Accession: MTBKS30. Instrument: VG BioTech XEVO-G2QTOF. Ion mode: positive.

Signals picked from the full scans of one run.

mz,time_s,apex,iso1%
547.269,684,4.3e3,40
461.234,684,9.4e2,-
460.222,684,5.7e2,-
606.281,684,4.5e2,-
549.285,684,1.6e2,-
550.280,685,5.6e1,-
447.217,685,2.0e2,-
459.228,685,1.7e2,-
532.247,685,5.5e1,-
519.304,685,2.1e1,-
608.241,688,1.1e2,-
142.121,693,3.3e2,-
142.122,707,3.2e2,-
111.079,717,9.9e1,-
111.079,727,5.4e1,-
142.121,731,2.4e2,-
142.121,735,3.2e2,-
84.080,735,5.1e1,-
101.071,741,8.7e1,-
111.080,764,6.9e1,-
142.123,764,4.6e2,-
111.018,772,1.7e2,-
97.972,807,3.8e1,-
97.970,832,8.2e1,-
97.966,894,3.8e1,-
